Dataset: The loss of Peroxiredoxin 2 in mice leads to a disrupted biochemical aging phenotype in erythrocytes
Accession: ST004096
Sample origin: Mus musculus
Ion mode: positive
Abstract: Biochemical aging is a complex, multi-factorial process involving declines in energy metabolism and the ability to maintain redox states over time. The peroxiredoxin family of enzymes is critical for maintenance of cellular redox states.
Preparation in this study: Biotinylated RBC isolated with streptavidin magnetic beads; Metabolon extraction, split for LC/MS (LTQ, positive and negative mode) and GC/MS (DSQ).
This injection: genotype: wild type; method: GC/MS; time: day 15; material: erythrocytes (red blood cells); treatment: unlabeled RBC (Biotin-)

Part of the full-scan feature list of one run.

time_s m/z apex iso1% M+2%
249 191.3 1.3e5 - -
249 130.9 1.1e5 - -
249 84.0 9.6e4 - -
249 119.1 7.1e4 - -
249 116.2 6.5e4 - -
249 209.1 1.6e5 15 -
249 189.1 9.3e4 - -
249 151.1 8.7e4 - -
249 191.0 1.5e5 - -
249 193.1 1.3e5 - -
249 295.2 8.3e4 - -
249 170.2 7.9e4 - -
251 145.5 6.9e4 - -
252 225.2 1.8e5 - -
252 318.1 1.6e5 35 -
252 148.0 1.1e5 - -
252 132.8 9.6e4 - -
252 96.0 6.4e4 - -
252 66.1 7.7e4 - -
252 52.3 7.0e4 - -
253 115.0 7.9e4 - -
253 282.2 6.9e4 - -
253 85.2 1.5e5 - -
253 174.1 1.1e5 - -
253 71.2 9.6e4 - -
253 84.1 8.4e4 - -
253 57.1 7.1e4 - -
253 58.1 1.3e5 - -
253 59.1 1.2e5 - -
253 131.1 1.0e5 - -
253 206.3 7.1e4 - -
254 70.1 9.1e4 - -
254 170.0 8.9e4 18 -
254 189.0 6.0e4 - -
254 171.9 6.9e4 - -
254 172.4 7.9e4 - -
254 145.7 6.1e4 - -
255 149.1 9.3e4 - -
256 96.3 6.0e4 - -
256 119.6 8.3e4 - -
257 206.1 1.1e5 - -
257 146.0 6.7e4 - -
257 95.9 6.3e4 - -
257 283.2 6.2e4 - -
257 191.6 7.7e4 - -
258 57.1 1.7e5 - -
258 84.1 6.8e4 - -
259 208.1 2.4e5 - -
259 206.2 1.4e5 - -
259 187.4 7.5e4 - -
259 209.1 1.3e5 14 -
259 120.1 1.1e5 - -
259 295.2 9.7e4 - -
259 151.2 1.2e5 - -
260 98.1 7.0e4 - -
260 189.2 2.8e5 - -
260 128.5 6.3e4 - -
260 173.4 2.3e5 - -
260 172.3 9.8e4 - -
261 203.3 9.1e4 - -
261 205.3 8.0e4 - -
261 67.6 7.3e4 - -
261 186.9 6.4e4 - -
261 53.2 6.0e4 - -
262 70.1 2.6e5 - -
262 218.4 2.5e5 - -
262 88.9 2.1e5 - -
262 103.0 2.1e5 - -
262 56.1 1.7e5 - -
262 86.1 1.5e5 - -
262 54.3 1.2e5 - -
262 105.1 1.2e5 11 10
262 50.5 1.0e5 - -
262 98.7 9.4e4 - -
262 113.9 7.8e4 - -
262 77.8 6.1e4 - -
262 144.3 2.5e5 - -
262 60.1 2.3e5 - -
262 143.1 1.3e5 - -
262 51.2 1.1e5 - -
262 114.1 1.1e5 - -
262 113.0 1.0e5 - -
262 142.4 7.9e4 - -
262 94.1 7.8e4 - -
262 205.9 7.0e4 - -
262 64.7 6.1e4 - -
263 96.1 9.3e4 - -
264 145.1 7.5e4 - -
265 222.1 1.6e5 - -
265 102.9 8.5e4 - -
265 220.6 1.6e5 - -
265 58.2 6.4e4 - -
266 205.9 7.5e4 - -
267 188.1 2.5e5 - -
267 59.0 1.3e5 - -
267 209.2 9.4e4 - -
267 151.3 7.0e4 15 30
268 318.1 2.4e5 33 -
268 193.1 2.1e5 - -
268 272.2 1.9e5 25 -
268 100.1 1.8e5 - -
268 146.1 1.6e5 - -
268 56.1 9.7e4 - -
268 57.1 8.6e4 - -
268 58.1 8.5e4 - -
268 242.0 8.4e4 - -
268 84.1 8.3e4 - -
268 131.2 7.6e4 - -
268 71.1 6.9e4 - -
268 225.1 2.3e5 - -
268 146.4 1.6e5 - -
268 70.1 1.1e5 - -
268 133.1 1.0e5 - -
268 132.2 6.5e4 - -
268 177.1 6.2e4 - -
268 226.0 1.0e5 - -
268 189.1 9.0e4 - -
268 170.0 8.2e4 - -
268 221.1 6.9e4 - -
269 102.1 9.8e4 - -
270 117.8 1.2e5 - -
270 120.1 1.0e5 - -
270 132.1 8.1e4 - -
270 189.4 6.3e4 - -
270 76.1 1.8e5 - -
270 118.2 9.2e4 - -
270 267.1 7.5e4 26 -
270 66.1 9.0e4 - -
271 96.0 9.6e4 - -
271 131.2 6.0e4 - -
271 119.2 6.4e4 - -
272 191.3 1.2e5 - -
273 116.0 6.4e4 - -
274 170.0 7.6e4 - -
274 266.9 6.5e4 - -
274 282.1 6.4e4 - -
274 209.2 8.8e4 - -
274 190.4 6.1e4 - -
275 96.1 7.9e4 - -
275 87.0 6.1e4 - -
275 146.2 1.0e5 - -
276 78.0 7.5e4 - -
276 281.1 1.8e5 - -
276 148.5 1.5e5 - -
276 66.2 1.2e5 - -
276 145.6 1.1e5 - -
276 216.9 9.3e4 - -
277 96.1 7.2e4 - -
277 55.1 6.0e4 - -
278 282.2 6.1e4 - -
278 280.9 1.0e5 - -
278 163.1 1.4e5 15 -
278 133.1 1.1e5 - -
278 85.8 9.1e4 - -
278 57.2 6.3e4 - -
279 220.9 6.3e4 - -
279 78.1 7.7e4 - -
279 190.3 7.0e4 - -
279 131.3 6.0e4 - -
280 187.8 1.1e5 - -
281 203.3 2.6e5 16 20
281 101.0 2.3e5 - -
281 61.0 1.2e5 - -
281 60.0 9.3e4 - -
282 209.2 1.0e5 - -
282 88.2 9.4e4 - -
282 187.1 9.0e4 - -
282 141.2 8.5e4 - -
282 102.9 8.2e4 - -
282 129.1 7.6e4 - -
282 102.1 7.2e4 - -
282 282.2 6.2e4 - -
282 118.0 6.1e4 - -
282 159.9 6.0e4 - -
282 206.0 7.4e4 - -
282 162.9 6.0e4 - -
283 193.2 1.1e5 - -
283 196.1 1.2e5 - -
283 142.6 1.0e5 - -
283 169.0 8.4e4 - -
283 149.1 2.1e5 13 23
283 81.1 1.9e5 - -
283 104.0 1.8e5 - -
283 126.2 1.5e5 - -
283 107.2 1.3e5 - -
283 97.1 1.2e5 - -
283 254.3 1.0e5 - -
283 125.7 9.0e4 - -
283 106.2 8.9e4 - -
283 195.1 8.2e4 - -
283 91.2 7.8e4 - -
283 53.1 7.2e4 - -
283 242.1 6.4e4 - -
283 132.2 6.3e4 - -
283 241.2 6.0e4 - -
284 143.1 2.7e5 - -
284 63.1 2.6e5 - -
284 68.4 2.5e5 - -
284 99.1 2.4e5 - -
284 270.3 2.1e5 24 -
284 131.1 1.9e5 - -
284 269.2 1.5e5 - -
284 119.3 1.3e5 - -
284 50.4 1.3e5 - -
284 135.0 1.3e5 11 -
284 52.9 1.0e5 - -
284 60.1 9.2e4 - -
284 112.2 8.0e4 - -
284 61.0 7.8e4 - -
284 90.2 6.8e4 - -
284 185.0 6.4e4 - -
284 82.2 1.1e5 - -
284 64.0 8.9e4 - -
284 191.1 1.9e5 - -
284 281.1 1.7e5 - -
284 89.0 6.3e4 - -
284 221.2 6.0e4 - -
285 218.2 2.0e5 6 6
285 101.2 1.5e5 - -
285 93.5 7.9e4 - -
285 103.0 2.1e5 - -
285 103.3 1.7e5 - -
285 133.1 1.6e5 - -
285 189.3 1.5e5 - -
285 102.1 1.3e5 - -
285 66.1 1.3e5 - -
285 149.7 1.2e5 - -
285 114.1 1.8e5 - -
285 94.0 1.6e5 - -
285 188.9 6.8e4 - -
285 144.5 6.5e4 - -
286 206.6 9.9e4 - -
286 280.6 6.9e4 - -
286 171.4 6.4e4 - -
286 96.1 1.9e5 - -
286 68.2 1.9e5 - -
286 169.4 1.2e5 - -
288 266.7 6.6e4 - -
288 188.5 9.6e4 - -
288 267.1 9.2e4 - -
288 282.2 6.3e4 - -
288 192.2 1.8e5 - -
289 355.2 7.2e4 - -
290 65.9 6.0e4 - -
291 54.1 2.5e5 - -
291 89.1 2.4e5 - -
291 61.1 2.1e5 - -
291 91.0 1.9e5 8 -
291 57.1 1.7e5 - -
291 79.1 9.7e4 - -
291 189.2 8.3e4 - -
291 84.2 7.5e4 - -
291 76.1 1.7e5 - -
291 53.1 7.4e4 - -
292 154.2 1.4e5 - -
292 169.4 6.5e4 - -
293 56.1 2.3e5 - -
293 101.0 1.5e5 - -
293 203.4 1.4e5 - -
293 87.2 1.2e5 - -
293 142.2 2.0e5 - -
293 206.6 1.7e5 - -
293 57.1 9.7e4 - -
293 116.1 9.7e4 - -
293 141.4 6.7e4 - -
294 190.3 8.4e4 - -
295 265.0 1.0e5 23 -
295 130.1 7.8e4 - -
295 94.1 7.2e4 - -
295 131.1 1.8e5 - -
295 133.1 1.4e5 - -
295 57.1 1.2e5 - -
295 61.1 1.0e5 - -
295 87.1 9.8e4 - -
295 80.2 9.2e4 - -
295 178.2 8.2e4 - -
295 117.1 6.8e4 - -
295 119.1 6.1e4 - -
295 58.1 1.8e5 - -
295 205.3 1.2e5 - -
295 71.1 1.1e5 - -
295 80.9 9.4e4 - -
295 177.1 8.9e4 - -
295 55.1 7.4e4 - -
295 66.9 6.8e4 - -
295 52.2 6.0e4 - -
295 146.2 2.1e5 - -
295 206.2 9.5e4 - -
295 86.2 8.5e4 - -
296 100.1 1.4e5 - -
296 96.1 6.9e4 - -
298 193.1 9.8e4 - -
298 265.1 6.0e4 - -
299 119.8 1.3e5 - -
299 206.1 8.0e4 - -
299 355.2 7.8e4 - -
299 146.0 7.8e4 - -
299 93.1 7.5e4 - -
299 189.2 6.8e4 - -
299 149.1 1.3e5 - -
300 170.0 8.1e4 - -
300 71.4 8.0e4 - -
300 187.8 2.5e5 - -
300 188.6 1.5e5 - -
300 84.2 8.1e4 - -
301 144.2 2.0e5 - -
301 129.3 1.1e5 - -
301 203.3 1.1e5 - -
301 86.2 7.3e4 - -
301 59.1 1.7e5 - -
301 117.0 1.2e5 - -
301 131.0 1.2e5 - -
301 56.1 8.4e4 - -
301 58.1 7.6e4 - -
301 70.1 7.1e4 - -
301 131.3 1.2e5 - -
302 355.2 1.2e5 - -
302 266.7 1.2e5 - -
302 267.2 2.4e5 28 23
302 205.7 8.6e4 - -
302 221.3 6.8e4 - -
302 193.3 8.1e4 - -
303 191.1 1.1e5 - -
303 208.9 8.2e4 - -
303 96.1 8.6e4 - -
305 100.2 8.8e4 - -
305 186.2 7.3e4 - -
305 116.1 2.0e5 - -
305 95.9 9.2e4 - -
306 86.2 2.2e5 - -
306 187.5 9.1e4 - -
306 101.3 7.3e4 - -
306 66.1 7.1e4 - -
306 85.0 7.0e4 - -
306 190.6 6.4e4 - -
306 188.2 2.5e5 - -
306 69.1 2.1e5 - -
306 216.1 1.9e5 16 -
306 231.1 1.6e5 16 -
306 133.0 1.5e5 - -
306 71.3 9.4e4 - -
306 132.1 8.9e4 - -
306 58.1 8.0e4 - -
306 128.7 6.1e4 - -
306 71.8 1.7e5 - -
306 148.1 1.5e5 - -
306 149.2 1.1e5 - -
306 145.9 1.0e5 - -
306 131.1 8.1e4 - -
307 84.2 8.7e4 - -
307 267.1 1.4e5 19 27
307 355.2 9.3e4 38 22
307 205.4 6.8e4 - -
308 192.2 2.4e5 - -
308 146.4 1.4e5 - -
308 193.2 8.9e4 - -
308 71.2 6.7e4 - -
308 120.1 8.1e4 - -
308 187.1 6.9e4 - -
309 96.1 9.0e4 - -
309 191.7 6.4e4 - -
309 192.5 8.5e4 - -
310 169.9 6.6e4 - -
310 206.4 1.1e5 - -
310 78.1 7.8e4 - -
310 209.2 1.3e5 22 -
310 133.3 8.1e4 - -
311 58.1 7.2e4 - -
311 134.1 6.1e4 - -
311 132.6 6.2e4 - -
312 84.0 7.5e4 - -
312 115.0 7.2e4 - -
313 51.1 6.6e4 - -
313 193.2 1.3e5 - -
313 242.1 2.4e5 13 4
313 206.5 1.9e5 - -
313 100.0 1.7e5 - -
313 96.1 9.2e4 - -
315 95.3 6.6e4 - -
315 88.2 6.3e4 - -
315 117.2 1.3e5 - -
315 133.1 1.1e5 - -
315 71.9 1.1e5 - -
315 145.6 6.5e4 - -
317 117.1 7.1e4 - -
317 145.4 6.9e4 - -
318 146.5 1.7e5 - -
319 188.2 2.2e5 - -
319 146.1 1.5e5 - -
319 114.1 1.1e5 - -
319 66.0 7.5e4 - -
319 71.2 6.6e4 - -
319 78.1 2.8e5 - -
319 149.1 2.7e5 - -
319 89.1 1.7e5 - -
319 133.2 1.5e5 - -
319 119.2 1.5e5 - -
319 216.2 1.4e5 25 24
319 59.1 1.2e5 - -
319 104.1 1.2e5 - -
